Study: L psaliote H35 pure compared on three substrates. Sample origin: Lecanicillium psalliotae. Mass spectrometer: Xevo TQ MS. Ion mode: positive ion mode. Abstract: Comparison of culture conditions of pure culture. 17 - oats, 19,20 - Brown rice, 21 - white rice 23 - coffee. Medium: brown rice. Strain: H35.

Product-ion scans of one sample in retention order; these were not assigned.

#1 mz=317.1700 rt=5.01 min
Major	282.279, 300.290
Moderate	252.268, 264.268, 270.280, 283.280, 301.292
Minor	60.046, 265.250, 265.269, 271.279

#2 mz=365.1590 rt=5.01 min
Major	213.100, 278.083, 281.133, 287.052, 293.167, 301.159, 309.025, 309.171, 321.147, 323.149, 324.091, 324.190, 325.166, 326.131, 326.956, 349.184, 351.171, 351.189

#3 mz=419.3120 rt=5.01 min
Major	143.086, 170.102, 171.117, 185.137, 189.164, 199.113, 199.146, 213.160, 227.181, 335.036, 347.089, 377.155, 378.182, 379.161, 381.134, 381.196, 384.215, 401.318

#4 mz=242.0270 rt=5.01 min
Major	108.058, 217.087
Moderate	129.069, 143.090, 145.101, 157.115, 158.068, 158.103, 159.978, 173.127, 182.058, 185.056, 185.068, 189.079, 199.148, 201.079, 203.053, 214.116

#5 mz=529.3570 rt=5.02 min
Major	155.991, 245.188, 277.220, 302.087, 305.176, 327.163, 349.195, 381.129, 388.235, 395.260, 429.076, 431.287, 455.278, 495.309, 497.309, 511.343, 512.193, 513.250

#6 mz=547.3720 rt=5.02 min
Major	213.108, 226.128, 275.103, 305.029, 314.303, 323.209, 337.187, 361.166, 371.096, 381.096, 387.220, 493.292, 494.681, 498.298, 509.271, 513.272, 529.351, 541.641

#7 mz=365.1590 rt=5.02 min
Major	327.162, 333.167, 351.174
Moderate	185.015, 303.192, 305.214, 307.149, 323.140, 325.073, 325.143, 325.196, 326.094, 327.078, 346.126, 346.166, 347.224, 349.154, 350.195

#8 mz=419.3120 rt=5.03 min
Major	319.134, 380.126, 381.135
Moderate	147.117, 197.129, 199.148, 209.130, 239.044, 265.049, 317.122, 333.259, 361.149, 363.124, 377.133, 378.149, 379.160, 382.145, 401.320

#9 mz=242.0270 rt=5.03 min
Major	143.088, 145.100, 159.118, 159.981, 160.915, 164.064, 183.036, 185.050, 189.133, 197.099, 199.151, 200.152, 201.030, 204.034, 212.984, 213.096, 214.106, 226.129

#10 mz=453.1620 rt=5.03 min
Major	145.099, 155.069, 183.146, 185.127, 193.050, 201.168, 237.073, 293.154, 319.125, 326.979, 369.164, 409.146, 413.265, 415.164, 435.318, 436.148, 437.335, 453.166

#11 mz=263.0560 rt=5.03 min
Major	128.052, 180.920, 193.049, 194.007, 204.950, 208.099, 218.153, 221.070, 223.038, 225.147, 246.143, 246.154
Moderate	67.058, 162.882, 179.065, 222.966, 244.104, 247.246

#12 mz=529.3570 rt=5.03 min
Major	152.076, 174.146, 185.095, 222.020, 275.021, 277.849, 279.181, 345.118, 360.298, 373.189, 438.045, 441.071, 443.159, 469.109, 473.168, 489.150, 511.339, 514.434

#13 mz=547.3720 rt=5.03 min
Major	547.378
Moderate	167.075, 167.086, 193.127, 213.121, 226.128, 255.129, 275.104, 276.104, 305.116, 308.294, 324.160, 392.323, 489.289, 509.232, 512.302, 514.119, 529.281

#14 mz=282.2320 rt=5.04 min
Major	111.045, 172.863, 183.120, 197.132, 202.896, 213.897, 225.158, 239.181, 241.187, 241.885, 243.070, 243.083, 244.930, 252.267, 264.268, 266.130, 267.111, 267.210

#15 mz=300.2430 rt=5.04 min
Major	189.866, 240.272, 282.277, 283.167
Moderate	173.966, 174.058, 175.117, 175.147, 202.082, 239.175, 241.159, 242.120, 256.264, 259.171, 259.287, 261.037, 270.285, 283.202

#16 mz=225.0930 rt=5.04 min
Major	97.969, 141.956
Moderate	98.962, 99.969, 99.982, 100.961, 113.964, 155.079, 165.056, 166.962, 171.116, 183.014, 184.123, 185.130, 210.104, 210.133, 211.064, 211.104

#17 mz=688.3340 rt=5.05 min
Major	155.073, 173.081, 184.074, 193.048, 221.100, 265.072, 309.098, 335.138, 345.147, 409.147, 453.184, 481.168, 507.679, 513.029, 571.583, 644.249, 655.449
Moderate	648.379

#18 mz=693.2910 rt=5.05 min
Major	73.027, 167.138, 184.072, 219.078, 308.292, 331.044, 391.189, 419.073, 452.912, 460.322, 542.502, 564.192, 599.014, 647.249, 649.035, 652.382, 652.623, 693.282

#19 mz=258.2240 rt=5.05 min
Major	115.049, 128.064, 133.001, 146.050, 149.094, 155.084, 161.992, 177.133, 180.090, 183.120, 200.909, 215.076, 217.039, 219.062, 240.267, 241.193, 243.111, 258.223

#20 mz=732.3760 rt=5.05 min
Major	173.087, 184.073, 193.048, 211.036, 259.072, 265.072, 309.095, 323.106, 407.295, 417.219, 453.172, 456.499, 465.823, 517.116, 519.539, 525.177, 568.509, 691.218

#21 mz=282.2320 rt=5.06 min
Major	121.104, 145.104, 156.871, 194.089, 200.028, 200.860, 201.061, 211.107, 213.881, 213.892, 225.025, 240.119, 241.104, 243.074, 243.089, 247.140, 252.259, 282.229

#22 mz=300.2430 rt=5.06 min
Major	189.863, 240.266, 283.171
Moderate	135.124, 171.080, 171.852, 174.059, 185.137, 199.146, 216.904, 217.897, 229.155, 231.169, 241.270, 255.172, 258.280, 270.279, 283.207

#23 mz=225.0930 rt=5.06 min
Major	97.970, 141.962
Moderate	98.963, 99.970, 99.984, 100.932, 137.965, 142.904, 144.923, 165.049, 170.091, 183.118, 183.129, 186.103, 188.059, 208.092, 209.093, 225.093

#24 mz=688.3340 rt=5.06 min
Major	125.005, 125.096, 155.067, 270.121, 309.099, 310.097, 351.247, 379.136, 380.139, 405.111, 409.144, 481.160, 482.165, 521.936, 609.350, 647.212, 670.355, 672.455

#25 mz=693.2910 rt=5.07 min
Major	139.989, 184.073, 184.081, 272.090, 281.160, 306.043, 312.999, 349.161, 352.208, 405.208, 456.314, 523.167, 526.133, 531.934, 572.248, 621.281, 637.187, 678.436

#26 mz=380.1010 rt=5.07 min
Major	341.172
Moderate	339.166, 342.173
Minor	159.116, 220.018, 335.184, 337.197, 339.202, 343.110, 348.209

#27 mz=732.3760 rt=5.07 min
Major	73.029, 155.069, 199.007, 217.105, 290.131, 309.097, 364.102, 422.283, 428.109, 453.178, 503.115, 541.537, 592.080, 648.274, 677.622, 689.354, 716.500, 732.380

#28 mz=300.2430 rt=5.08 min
Major	129.070, 160.913, 171.854, 183.117, 194.108, 216.105, 240.267, 259.148, 260.098, 261.072, 261.087, 263.080, 283.175, 285.189
Moderate	153.125, 188.118, 217.010, 273.148

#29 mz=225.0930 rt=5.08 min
Major	97.969, 141.960
Moderate	101.965, 105.073, 113.969, 139.984, 142.965, 168.947, 169.098, 183.037, 186.019, 186.057, 196.125
Minor	74.951, 98.958, 157.102, 198.134, 210.098

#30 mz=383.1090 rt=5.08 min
Major	295.170, 319.226, 320.228, 341.132, 341.170, 342.161
Moderate	105.073, 145.098, 323.181, 337.198, 338.198, 341.213, 342.134, 342.180, 343.177, 345.130, 345.155, 347.147

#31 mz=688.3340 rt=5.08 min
Major	155.073, 171.112, 173.081, 184.072, 281.075, 309.098, 341.078, 351.246, 363.318, 425.903, 453.173, 597.057, 613.403, 631.409, 647.217, 670.400, 670.466, 672.306

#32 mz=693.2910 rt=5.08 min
Major	84.084, 89.064, 102.090, 159.154, 184.076, 299.130, 309.109, 345.926, 349.159, 384.045, 469.209, 472.507, 608.202, 631.330, 639.314, 653.271, 656.408, 677.754

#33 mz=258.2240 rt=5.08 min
Major	216.135, 244.134
Moderate	59.999, 133.001, 145.107, 173.131, 219.057
Minor	83.085, 93.074, 137.967, 152.071, 159.121, 168.997, 187.079, 222.109, 226.110, 226.123, 243.179

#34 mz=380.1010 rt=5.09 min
Major	319.224, 339.152, 339.199, 341.118, 341.139, 341.159, 341.180, 341.211
Moderate	107.087, 133.100, 147.119, 156.863, 187.109, 254.867, 320.233, 335.178, 339.176, 368.355

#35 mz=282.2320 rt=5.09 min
Major	169.105, 172.867, 175.112, 183.118, 195.115, 213.087, 213.887, 225.077, 229.158, 239.180, 240.071, 241.072, 241.140, 243.082, 243.117, 265.182, 266.091, 266.164

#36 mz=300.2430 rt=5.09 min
Major	81.066, 119.095, 157.103, 172.860, 188.908, 189.871, 210.229, 237.158, 238.096, 239.176, 240.094, 240.264, 245.111, 260.045, 262.020, 262.079, 262.138, 285.168

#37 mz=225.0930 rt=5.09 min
Major	97.970, 141.960
Moderate	56.944, 98.965, 99.969, 139.097, 145.949, 165.089, 168.949, 169.101, 183.116, 184.094
Minor	100.990, 113.969, 142.958, 165.928, 173.125, 187.093

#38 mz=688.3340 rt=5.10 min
Major	147.042, 155.075, 184.073, 210.063, 265.072, 293.211, 307.088, 309.091, 407.279, 410.152, 439.971, 502.674, 593.101, 611.355, 613.389, 656.251, 672.342, 672.368

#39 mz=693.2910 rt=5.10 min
Major	119.085, 137.137, 184.075, 346.131, 375.080, 379.157, 409.138, 448.043, 507.286, 516.333, 532.149, 565.195, 569.007, 571.699, 601.086, 626.560, 631.432, 652.270

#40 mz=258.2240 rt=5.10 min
Major	216.141, 244.133
Moderate	146.060, 157.103, 187.097, 241.196
Minor	133.005, 160.908, 197.134, 200.903, 212.095

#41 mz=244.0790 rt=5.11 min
Major	131.839, 146.059, 216.132, 216.144, 227.120
Moderate	90.069, 98.993, 118.996, 133.979, 134.058, 136.904, 146.844, 150.189, 207.021, 217.142, 226.098, 228.116

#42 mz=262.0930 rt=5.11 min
Major	244.133
Moderate	146.066, 160.957, 193.048, 204.950, 216.126, 216.140, 220.057, 245.140
Minor	119.081, 131.085, 146.057, 150.110, 192.032, 193.062, 225.067, 225.089, 246.144

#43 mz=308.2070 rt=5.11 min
Major	149.023, 184.891, 193.051, 194.051, 227.036, 229.039, 265.072, 267.078, 291.195
Moderate	171.998, 195.116, 227.086, 237.159, 265.113, 267.120, 269.076, 269.092, 269.118

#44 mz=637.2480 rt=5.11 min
Major	133.079, 213.116, 306.278, 317.106, 350.886, 353.197, 363.108, 388.178, 453.132, 471.301, 532.874, 575.288, 594.362, 603.244, 618.230, 619.366, 621.475, 635.425

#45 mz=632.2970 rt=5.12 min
Major	155.071, 265.072, 309.096
Moderate	193.053, 281.102, 289.128, 310.095, 310.113, 369.280, 525.201, 614.432
Minor	73.030, 246.084, 299.109, 312.184, 333.135, 347.109, 524.291

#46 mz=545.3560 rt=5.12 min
Major	193.048, 225.124, 262.248, 265.071, 309.106, 429.269, 508.135
Moderate	67.056, 251.138, 316.073, 360.228, 391.107, 459.219, 470.575, 489.073, 512.284, 527.315, 536.224

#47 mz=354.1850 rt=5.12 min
Major	254.870, 317.168, 335.183, 336.186
Moderate	199.020, 249.110, 261.219, 266.987, 279.226, 294.281, 315.163, 318.169, 319.181, 337.082, 337.160, 337.178, 337.200, 338.226

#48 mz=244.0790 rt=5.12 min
Major	129.071, 131.083, 131.092, 133.102, 134.985, 159.080, 163.064, 166.015, 175.044, 187.147, 188.908, 191.143, 197.135, 201.122, 202.041, 202.102, 216.133, 217.143

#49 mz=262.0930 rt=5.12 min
Major	133.099, 149.026, 176.160, 178.966, 179.020, 193.045, 193.055, 194.959, 201.119, 204.949, 206.119, 216.137, 220.059, 225.076, 244.120, 244.135
Moderate	180.037, 223.150

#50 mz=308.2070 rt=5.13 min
Major	105.076, 149.022, 184.888, 193.050, 225.071, 227.013, 227.038, 228.021, 251.115, 265.071, 270.118, 308.206
Moderate	144.002, 213.090, 225.026, 229.036, 267.069, 277.220

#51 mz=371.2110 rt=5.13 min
Major	333.066
Moderate	250.032, 274.057, 334.068
Minor	247.039, 250.022, 291.080, 292.034, 331.069, 331.152, 333.144, 333.183, 333.209

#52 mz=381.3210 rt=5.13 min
Major	319.220, 335.181
Moderate	147.119, 215.079, 302.223, 303.195, 319.248, 320.233, 339.154, 339.172, 339.214, 340.167, 341.156, 342.126, 344.170, 363.180, 365.197, 368.354

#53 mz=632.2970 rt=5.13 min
Major	265.071, 309.102, 310.102
Moderate	149.027, 155.067, 177.107, 184.075, 193.047, 193.988, 217.108, 281.101, 309.082, 322.085, 447.293, 482.148, 593.258, 613.404, 615.390

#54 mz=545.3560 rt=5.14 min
Major	193.132, 262.254, 265.077, 284.116, 293.195, 309.096, 309.116, 383.261, 439.277, 471.175, 486.174, 487.302, 500.195, 527.259, 527.334, 529.211, 529.288, 530.284

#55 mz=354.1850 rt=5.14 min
Major	159.119, 227.100, 254.875, 274.046, 275.038, 276.043, 312.089, 312.121, 313.158, 315.070, 315.197, 316.068, 316.153, 319.182, 335.179, 336.210, 339.209, 354.189

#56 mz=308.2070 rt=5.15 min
Major	184.884, 193.049, 195.106, 214.135, 221.017, 226.025, 227.037, 227.080, 229.040, 253.107, 265.064, 267.064, 267.103, 269.095, 270.033, 283.229, 289.153, 293.216

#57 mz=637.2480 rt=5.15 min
Major	306.271, 365.140, 495.920, 508.099, 578.559, 599.272, 618.248
Moderate	185.125, 290.059, 301.178, 319.151, 418.969, 531.400, 557.260, 575.242, 595.366, 597.248, 597.378

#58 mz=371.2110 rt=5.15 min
Major	333.067
Moderate	250.030, 274.054, 334.069
Minor	277.014, 291.086, 292.040, 331.076

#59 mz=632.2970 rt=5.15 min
Major	265.070, 309.097, 310.112, 375.154, 379.151, 447.208, 484.081, 559.130, 599.323, 614.397
Moderate	184.077, 227.134, 301.224, 302.086, 310.093, 593.331, 613.408, 617.315

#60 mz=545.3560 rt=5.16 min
Major	95.086, 249.125, 262.259, 265.070, 266.078, 301.082, 309.094, 361.147, 405.867, 412.207, 437.238, 482.546, 500.480, 503.214, 511.036, 527.301, 531.324, 539.366

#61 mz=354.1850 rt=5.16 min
Major	241.103, 254.868, 335.181, 336.183, 336.211, 339.209
Moderate	251.203, 275.031, 297.146, 309.169, 313.149, 316.061, 316.113, 317.066, 317.210, 320.143, 337.208, 339.167

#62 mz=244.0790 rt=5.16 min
Major	93.035, 93.066, 99.083, 133.100, 135.116, 147.116, 149.091, 151.052, 169.099, 187.099, 203.102, 205.052, 206.191, 207.020, 207.032, 215.109, 227.175, 229.199

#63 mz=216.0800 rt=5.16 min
Major	96.962, 118.074, 131.088, 133.927, 134.977, 137.989, 155.004, 155.072, 159.116, 161.090, 201.036, 201.051
Moderate	121.106, 159.079, 175.010, 175.115, 178.013, 203.144

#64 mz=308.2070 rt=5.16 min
Major	83.083, 95.051, 149.029, 181.029, 193.050, 225.079, 226.031, 227.015, 227.035, 227.048, 229.036, 268.119, 269.094, 270.075, 275.196, 291.202, 293.215, 308.208

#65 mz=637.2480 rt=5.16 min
Major	174.036, 179.087, 201.159, 241.157, 243.035, 276.175, 306.286, 344.067, 401.021, 404.672, 451.912, 479.509, 482.151, 487.076, 557.598, 574.320, 597.224, 618.421

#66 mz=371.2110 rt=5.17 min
Major	333.068
Moderate	136.047, 159.130, 191.109, 233.078, 234.122, 250.029, 274.049, 277.014, 291.070, 330.102, 330.136, 333.156, 334.071, 339.172, 352.208, 353.188, 355.074

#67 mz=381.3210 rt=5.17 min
Major	163.111, 317.161, 319.224, 320.228, 335.184, 339.166, 339.207, 341.131, 341.188, 343.162, 363.180, 368.355
Moderate	145.105, 264.053, 294.078, 339.182, 342.180, 369.362

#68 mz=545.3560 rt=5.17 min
Major	262.253, 263.259, 265.074, 343.128, 349.137, 353.081, 360.146, 361.097, 361.131, 487.304, 489.027, 489.277, 494.291, 503.165, 527.292, 527.344, 529.314, 529.353

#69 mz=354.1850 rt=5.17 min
Major	254.869, 311.146, 335.181
Moderate	107.086, 121.102, 142.080, 151.085, 185.134, 254.058, 271.110, 272.885, 273.877, 279.194, 311.115, 317.168, 337.157, 337.177, 337.192

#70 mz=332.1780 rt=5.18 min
Major	95.090, 157.867, 197.056, 199.142, 208.038, 219.139, 249.998, 250.989, 257.075, 291.068, 293.083, 296.295, 314.303, 315.190, 316.188

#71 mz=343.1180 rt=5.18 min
Major	256.147, 273.115, 284.140, 285.140, 301.179
Moderate	167.092, 177.132, 181.100, 209.096, 243.025, 251.138, 263.081, 269.152, 273.096, 290.784, 297.151, 301.215, 302.080

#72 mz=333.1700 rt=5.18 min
Major	109.101, 117.073, 122.114, 149.021, 159.072, 207.983, 209.076, 237.019, 247.137, 251.032, 254.083, 277.177, 291.071, 292.124, 293.065, 295.130, 296.288, 315.199

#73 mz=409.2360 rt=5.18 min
Major	121.055, 149.025, 279.100, 349.187, 367.155, 367.203, 368.233, 369.146, 370.147, 371.143, 376.194, 394.197, 395.214
Moderate	193.049, 369.173, 369.190, 370.169, 371.166

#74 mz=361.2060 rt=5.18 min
Major	123.119, 149.023, 245.997, 261.222, 263.060, 279.031, 279.230, 321.154, 323.032, 347.177
Moderate	137.135, 204.956, 246.998, 250.132, 265.792, 301.170, 323.078, 345.167
